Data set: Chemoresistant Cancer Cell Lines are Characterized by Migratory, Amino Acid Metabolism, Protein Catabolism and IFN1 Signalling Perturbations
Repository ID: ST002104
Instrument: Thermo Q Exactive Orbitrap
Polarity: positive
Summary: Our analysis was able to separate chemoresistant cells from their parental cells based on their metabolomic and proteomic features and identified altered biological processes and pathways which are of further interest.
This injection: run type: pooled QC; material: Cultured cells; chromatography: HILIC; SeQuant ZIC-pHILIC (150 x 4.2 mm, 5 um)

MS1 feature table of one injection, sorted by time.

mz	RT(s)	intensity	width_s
711.9355	1184	1.5e6	5
387.2487	1184	9.2e5	64
714.5577	1187	1.3e6	7
777.1847	1188	1.1e6	12
123.0554	1188	1.1e6	401
660.0564	1188	8.5e5	18
121.9663	1189	4.7e6	651
618.0732	1189	1.8e6	6
617.8232	1189	1.5e6	6
331.2541	1189	1.3e6	18
250.0380	1189	9.3e5	15
777.3385	1189	9.2e5	8
712.0776	1191	8.9e5	6
766.6980	1191	8.1e5	8
712.2206	1192	1.2e6	4
621.6945	1192	1.1e6	10
918.4011	1192	1.1e6	5
621.8180	1192	8.9e5	7
612.7680	1192	8.5e5	7
710.3642	1193	1.5e6	6
777.2609	1194	1.2e6	4
617.9479	1195	1.4e6	6
841.7827	1195	1.2e6	5
351.2501	1196	1.7e6	52
827.9202	1196	8.9e5	11
144.9276	1199	1.0e6	25
453.8451	1200	1.8e6	105
777.1074	1201	9.5e5	20
194.1176	1206	1.5e6	285
841.7835	1207	9.6e5	14
145.0012	1208	1.2e6	20
234.0771	1209	4.5e6	20
828.2555	1209	1.0e6	18
309.1656	1210	4.1e6	12
617.8233	1210	1.4e6	9
828.0890	1210	1.2e6	22
710.5070	1210	1.2e6	10
777.0323	1210	9.5e5	8
120.0656	1210	8.8e5	20
555.1468	1211	2.9e6	11
369.2493	1211	2.2e6	17
571.1212	1211	1.3e6	9
286.0555	1212	1.2e6	7
706.3681	1212	9.2e5	10
777.1842	1212	9.2e5	6
828.4222	1212	8.1e5	11
660.1735	1213	3.1e6	6
276.0712	1213	1.7e6	6
194.0446	1213	1.7e6	6
243.1580	1213	1.3e6	14
212.0558	1213	1.2e6	6
401.0498	1213	9.2e5	9
304.0662	1213	5.0e6	6
339.1036	1213	3.0e6	7
621.3184	1213	2.1e6	43
621.1931	1213	2.1e6	7
130.0497	1213	1.4e6	12
709.6491	1213	1.2e6	14
104.0708	1213	1.0e6	20
258.0607	1213	9.9e5	6
986.1974	1213	9.7e5	6
827.7546	1213	8.4e5	14
710.2208	1214	2.7e6	16
171.1131	1214	2.1e6	43
621.5692	1214	1.9e6	8
475.3258	1214	1.7e6	76
357.2496	1214	1.1e6	15
618.3235	1214	8.3e5	18
706.0819	1214	8.1e5	22
710.0773	1215	2.5e6	14
618.1980	1215	1.5e6	6
185.1286	1215	1.2e6	17
918.2164	1215	8.4e5	6
841.7001	1217	8.2e5	14
97.9915	1222	1.9e6	98
621.4440	1225	1.9e6	14
145.0009	1225	1.2e6	7
144.9594	1225	9.1e5	7
618.0731	1226	1.6e6	9
841.8654	1226	1.2e6	12
709.9345	1227	2.9e6	44
128.9535	1228	8.4e5	46
712.1494	1229	9.9e5	10
144.9942	1232	1.5e6	87
709.6474	1236	1.1e6	13
166.9803	1236	8.8e5	193
709.7917	1238	2.3e6	35
104.1072	1238	1.0e6	46
144.9619	1239	1.1e6	14
617.9483	1242	8.5e5	19
139.0180	1250	2.2e6	336
164.9816	1250	1.2e6	100
162.9846	1251	1.9e6	215
97.9915	1264	1.6e6	7
252.1631	1265	2.3e6	8
146.1653	1266	1.2e6	69
144.9728	1266	9.9e5	46
701.4928	1266	8.0e5	22
117.0741	1266	1.7e6	14
155.0792	1268	1.6e6	11
344.1850	1268	1.3e6	10
177.0871	1269	1.6e6	11
141.1136	1298	1.5e6	98
189.1347	1306	2.4e6	16
147.1335	1309	1.1e6	11
147.1287	1309	9.4e5	6
710.0770	1310	1.1e6	15
359.2038	1310	8.2e5	20
184.0735	1310	1.9e6	24
191.1028	1311	4.2e6	16
129.1024	1311	2.4e6	17
169.0948	1312	4.7e6	20
148.1100	1312	1.7e6	16
147.1225	1312	1.1e6	10
226.0864	1312	9.1e5	18
155.1271	1314	3.1e6	16
147.1249	1314	1.5e6	16
358.2005	1315	5.0e6	21
97.9915	1330	1.4e6	26
97.9915	1337	1.6e6	41
175.1498	1376	1.7e6	8
97.9915	1376	1.5e6	16
709.9349	1378	1.1e6	21
175.1444	1379	1.9e6	6
175.0899	1379	1.7e6	7
621.3177	1379	9.9e5	7
175.0861	1380	1.0e6	10
175.1065	1382	2.9e6	25
175.1476	1384	2.8e6	12
175.0941	1384	2.5e6	15
176.1159	1386	5.4e6	24
158.0925	1387	3.0e6	25
197.1010	1387	1.9e6	25
175.1525	1387	1.2e6	7
349.2305	1388	2.9e6	16
130.0976	1388	1.9e6	25
178.0863	1388	1.2e6	461
387.2094	1388	1.0e6	23
116.0708	1390	1.9e6	27
254.0923	1390	8.2e5	24
175.0984	1391	1.8e6	15
175.1767	1392	9.6e5	8
710.0772	1393	9.6e5	15
175.1832	1393	9.2e5	13
617.9486	1394	7.9e5	6
175.0896	1400	1.2e6	13
97.9915	1410	1.5e6	25
189.1347	1413	3.4e6	26
97.9915	1420	1.5e6	7
97.9915	1439	1.5e6	31
97.9915	1454	1.4e6	4
212.0875	1468	1.7e6	22
97.9915	1471	1.6e6	31
97.9915	1495	1.5e6	26
212.0875	1510	1.9e6	10
97.9915	1525	1.6e6	24
212.0874	1528	1.9e6	19
121.9581	1537	2.6e6	308
185.1538	1541	1.1e6	192
203.1642	1547	9.6e5	183
123.9550	1552	1.5e6	311
212.0873	1555	1.8e6	42
97.9915	1555	1.6e6	22
97.9915	1573	1.7e6	8
220.1907	1574	1.6e6	183
125.9537	1574	1.1e6	302
97.9915	1581	1.6e6	8
97.9915	1585	1.6e6	8
97.9915	1593	1.7e6	30
212.0874	1607	1.8e6	8
161.0963	1619	8.9e5	12
104.0708	1619	8.1e5	10
196.9545	1619	8.1e5	3
209.9149	1620	2.0e6	8
189.8812	1620	1.8e6	8
300.8457	1620	1.2e6	7
312.2169	1620	9.5e5	7
298.8474	1620	9.5e5	7
411.7800	1621	3.4e6	11
210.8990	1621	3.0e6	8
212.8970	1621	2.6e6	9
502.7112	1621	2.3e6	10
187.8829	1621	2.1e6	8
194.8859	1621	1.8e6	11
211.9131	1621	1.5e6	8
417.7747	1621	1.3e6	10
269.9761	1621	1.2e6	6
156.0769	1621	1.1e6	7
328.8418	1621	9.9e5	14
593.6420	1621	8.6e5	10
281.8203	1621	8.3e5	23
243.1957	1621	8.1e5	7
219.8991	1622	2.6e6	8
171.1129	1622	2.5e6	35
221.8974	1622	2.2e6	8
504.7096	1622	2.0e6	10
192.8876	1622	1.9e6	10
283.8177	1622	1.0e6	11
500.7133	1622	1.0e6	9
591.6436	1622	9.0e5	9
